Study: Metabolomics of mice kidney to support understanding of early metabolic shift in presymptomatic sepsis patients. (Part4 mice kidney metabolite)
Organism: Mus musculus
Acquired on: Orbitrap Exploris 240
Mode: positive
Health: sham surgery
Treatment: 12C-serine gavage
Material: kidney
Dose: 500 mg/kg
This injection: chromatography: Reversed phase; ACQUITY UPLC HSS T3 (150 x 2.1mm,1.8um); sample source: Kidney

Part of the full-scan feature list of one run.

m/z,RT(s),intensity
233.113,288,2.8e5
301.187,288,2.3e5
264.144,288,2.1e5
388.173,289,9.5e5
359.240,289,6.5e5
488.265,289,6.3e5
339.059,289,3.4e5
276.155,289,1.7e5
397.124,289,6.0e5
229.155,289,5.4e5
236.128,289,3.5e5
72.044,289,2.7e5
114.055,289,2.1e5
410.216,290,2.5e5
118.086,291,1.0e6
117.959,291,9.7e5
156.138,291,3.8e5
215.103,292,5.5e5
388.219,292,3.3e5
311.124,292,2.9e5
174.124,292,2.2e5
504.242,292,1.9e5
416.262,292,1.8e5
252.159,292,8.6e5
359.265,292,5.2e5
288.155,292,3.4e5
407.251,292,2.7e5
205.118,293,1.1e6
345.213,293,3.3e5
306.166,293,2.5e5
333.682,293,2.1e5
415.194,294,2.8e5
129.055,294,2.3e5
272.124,294,2.2e5
317.182,294,1.7e5
603.262,294,1.6e5
359.240,295,5.6e5
435.202,295,4.5e5
217.118,295,2.1e5
293.675,295,2.0e5
164.057,296,1.4e6
165.041,296,7.9e5
222.656,296,5.5e5
251.064,296,3.7e5
186.039,296,2.4e5
406.172,296,1.9e5
153.066,297,1.3e6
154.050,297,4.3e5
260.197,297,3.5e5
175.048,297,2.6e5
113.035,297,1.7e5
262.165,297,9.0e5
253.118,297,5.1e5
238.144,297,2.7e5
430.241,297,2.5e5
225.233,297,2.0e5
398.203,297,1.9e5
460.702,297,1.7e5
311.665,297,1.7e5
389.203,298,2.6e5
112.050,298,2.5e5
264.144,298,2.2e5
258.163,298,1.8e5
482.236,299,5.4e5
176.092,299,3.3e5
292.133,299,3.0e5
231.134,299,2.5e5
86.060,299,5.8e5
131.070,299,3.8e5
208.100,299,3.6e5
146.081,299,2.6e5
433.597,299,1.6e5
385.129,300,1.4e6
239.103,300,6.5e5
244.129,300,3.7e5
222.112,301,1.1e6
225.121,301,3.2e5
246.206,301,1.9e5
498.256,301,4.8e5
490.287,301,3.4e5
246.145,301,3.1e5
271.500,301,3.0e5
322.216,301,2.0e5
406.746,302,2.3e5
436.272,302,2.1e5
326.182,302,2.1e5
437.251,302,2.0e5
387.272,303,1.2e6
257.113,303,8.9e5
515.192,303,8.7e5
471.220,303,8.6e5
632.842,303,6.0e5
422.230,303,3.4e5
525.194,303,3.2e5
359.240,303,3.0e5
359.265,303,2.8e5
303.192,303,1.7e5
310.176,303,1.6e6
307.044,303,1.5e6
575.125,303,9.6e5
138.043,303,6.5e5
153.066,303,5.2e5
369.013,303,4.0e5
599.091,303,3.5e5
459.292,303,2.6e5
327.122,303,2.6e5
187.108,303,2.4e5
317.182,303,2.2e5
313.126,303,2.2e5
197.059,303,2.0e5
637.093,303,1.9e5
117.959,304,8.3e5
442.769,304,7.4e5
630.167,304,6.0e5
129.055,304,3.4e5
388.256,304,3.1e5
416.005,304,2.9e5
684.087,304,2.4e5
460.288,304,2.3e5
147.076,304,2.3e5
375.235,304,2.3e5
97.028,304,1.7e5
516.801,304,1.7e5
260.124,304,1.6e5
417.246,305,1.5e6
217.118,305,9.7e5
201.123,305,5.9e5
316.187,305,3.7e5
542.623,305,3.6e5
288.144,305,2.0e5
561.936,305,1.7e5
307.122,305,1.6e6
274.176,305,4.2e5
290.135,305,2.4e5
345.225,305,2.0e5
223.118,306,9.7e5
342.166,306,3.3e5
225.645,306,2.4e5
307.531,306,1.8e5
152.057,307,1.2e6
269.113,307,3.8e5
286.679,307,2.9e5
374.240,307,2.8e5
488.235,307,2.6e5
403.085,307,2.4e5
411.235,307,2.3e5
572.352,307,2.0e5
222.080,307,1.7e5
189.123,308,1.5e6
284.099,308,1.3e6
284.124,308,6.8e5
302.135,308,6.7e5
342.127,308,5.2e5
306.081,308,3.8e5
331.198,308,3.5e5
320.145,308,3.3e5
331.234,308,3.1e5
267.098,308,3.1e5
513.315,308,1.6e5
290.171,308,1.6e5
430.230,308,6.0e5
225.121,308,2.9e5
332.182,308,2.5e5
347.181,308,1.7e5
89.060,309,9.4e5
246.145,309,2.8e5
478.244,309,2.5e5
349.549,309,2.2e5
187.144,309,2.0e5
529.309,309,2.0e5
409.220,310,7.6e5
280.129,310,6.3e5
241.118,310,5.2e5
258.145,310,4.0e5
353.553,310,3.9e5
240.134,310,3.7e5
529.825,310,3.0e5
296.124,310,2.8e5
217.118,310,2.6e5
588.310,310,2.6e5
173.078,310,2.4e5
239.103,310,2.1e5
168.123,310,1.9e5
133.086,310,1.7e5
265.182,310,3.1e5
465.957,310,2.6e5
354.213,310,2.3e5
245.113,310,2.3e5
362.156,310,2.1e5
349.719,310,1.9e5
324.192,310,1.8e5
90.055,311,6.7e5
444.260,311,5.0e5
114.055,311,3.8e5
357.250,311,2.2e5
499.288,312,1.4e6
253.118,312,1.2e6
487.299,312,1.1e6
243.183,312,6.4e5
275.075,312,3.8e5
345.213,312,3.3e5
203.103,312,2.2e5
271.093,312,2.0e5
409.243,312,1.9e5
182.081,312,1.7e5
400.201,312,1.6e6
334.690,312,4.6e5
99.044,312,3.8e5
236.128,312,3.1e5
308.158,312,2.5e5
799.395,312,2.1e5
375.188,312,2.0e5
359.240,313,6.2e5
556.309,314,1.7e6
208.133,314,1.1e6
117.959,314,7.8e5
244.191,314,6.0e5
276.144,314,2.9e5
243.655,314,2.5e5
486.304,314,2.4e5
644.300,314,2.4e5
366.685,314,1.8e5
292.129,314,1.6e5
310.140,315,1.3e6
86.096,315,9.5e5
389.251,315,2.7e5
72.081,315,9.3e5
211.105,315,5.8e5
424.199,315,4.6e5
560.305,315,2.8e5
549.617,315,2.2e5
152.057,316,1.9e5
260.161,317,5.0e5
120.065,317,4.9e5
241.116,317,4.9e5
283.129,317,4.8e5
365.222,317,4.6e5
357.213,317,4.6e5
553.298,317,3.0e5
165.031,317,2.4e5
171.113,317,2.2e5
282.143,317,2.1e5
201.123,317,2.1e5
285.156,317,2.6e5
462.269,317,2.5e5
551.312,317,2.0e5
260.197,318,1.4e6
253.118,318,9.4e5
245.100,318,4.5e5
240.102,318,2.0e5
578.628,318,1.7e5
235.111,319,1.5e6
132.102,319,5.7e5
346.197,319,5.6e5
365.128,319,5.0e5
387.271,319,2.3e5
533.236,319,5.3e5
239.137,319,4.8e5
402.246,319,4.4e5
580.349,319,3.9e5
387.235,319,3.0e5
328.198,319,2.5e5
488.283,319,2.4e5
320.175,319,2.3e5
192.138,320,8.6e5
302.196,320,5.3e5
262.165,320,4.2e5
586.831,320,2.0e5
323.039,321,4.8e5
297.108,321,3.5e5
345.225,321,2.8e5
133.049,321,2.2e5
359.229,321,1.7e5
201.123,322,1.1e6
470.309,322,5.5e5
311.124,322,3.3e5
373.256,322,2.9e5
293.113,322,2.7e5
130.086,322,2.7e5
429.264,322,2.0e5
279.134,322,7.2e5
294.145,322,6.7e5
321.706,322,6.3e5
441.251,322,5.3e5
352.198,322,4.2e5
581.252,322,2.3e5
362.211,322,2.2e5
421.193,323,7.4e5
225.073,323,6.0e5
424.741,323,4.1e5
276.181,323,3.1e5
373.220,323,2.9e5
250.144,323,2.7e5
443.175,323,1.7e5
150.055,324,1.3e6
303.145,324,9.9e5
183.076,324,9.8e5
136.062,324,9.4e5
332.171,324,3.6e5
182.081,324,3.6e5
591.656,324,3.5e5
331.234,324,2.3e5
443.994,324,2.0e5
151.062,324,1.9e5
444.244,324,1.7e5
276.108,324,1.7e5
294.181,324,1.4e6
230.139,324,8.0e5
375.235,324,4.0e5
397.172,324,2.9e5
376.197,324,2.0e5
485.359,325,1.5e6
285.083,325,1.4e6
307.065,325,9.0e5
411.745,325,5.3e5
514.262,325,4.2e5
633.321,325,4.0e5
584.297,325,3.5e5
510.939,325,1.8e5
359.265,325,1.7e5
445.770,326,2.7e5
629.860,326,2.4e5
372.688,326,2.0e5
344.224,326,1.8e5
407.229,326,1.7e5
267.134,326,1.1e6
260.161,326,8.3e5
76.039,326,8.3e5
144.065,326,6.5e5
146.081,326,6.1e5
467.741,326,3.7e5
298.115,327,1.1e6
391.201,327,1.1e6
373.256,327,8.4e5
456.731,327,3.5e5
235.111,327,3.4e5
241.118,327,3.4e5
170.081,327,2.4e5
391.896,327,1.9e5
416.262,327,1.7e5
632.303,327,1.6e5
147.047,328,7.2e5
104.053,328,6.4e5
262.165,328,4.7e5
334.186,328,3.8e5
252.109,328,2.9e5
293.687,328,2.7e5
586.367,328,1.7e5
281.113,328,3.3e5
144.138,328,2.1e5
361.198,329,3.0e5
265.195,329,2.9e5
489.778,329,2.5e5
340.198,329,2.4e5
239.149,329,2.2e5
595.823,329,1.8e5
501.719,330,7.4e5
414.264,330,5.2e5
267.098,330,7.7e5
252.159,330,6.5e5
158.100,330,6.5e5
133.061,330,4.9e5
288.192,330,4.7e5
320.174,330,3.5e5
172.097,330,3.4e5
120.044,330,2.8e5
310.140,330,2.5e5
331.234,330,1.6e5
401.185,331,1.2e6
347.266,331,8.1e5
219.134,331,7.9e5
354.115,331,6.8e5
274.140,331,6.4e5
434.280,331,3.6e5
439.241,331,3.4e5
508.598,331,2.8e5
296.122,331,2.8e5
543.799,331,2.7e5
303.166,331,2.3e5
423.167,331,2.1e5
157.110,332,1.8e6
574.314,332,1.7e6
274.061,332,1.3e6
231.134,332,9.3e5
573.306,332,7.8e5
137.087,332,7.6e5
156.104,332,7.6e5
746.436,332,6.4e5
126.118,332,6.4e5
274.213,332,6.1e5
354.202,332,5.3e5
596.295,332,5.0e5
175.134,332,3.8e5
133.097,332,3.2e5
387.272,332,2.6e5
265.079,332,2.2e5
446.183,332,1.7e5
195.112,332,1.7e5
221.095,332,1.6e6
521.252,332,1.6e6
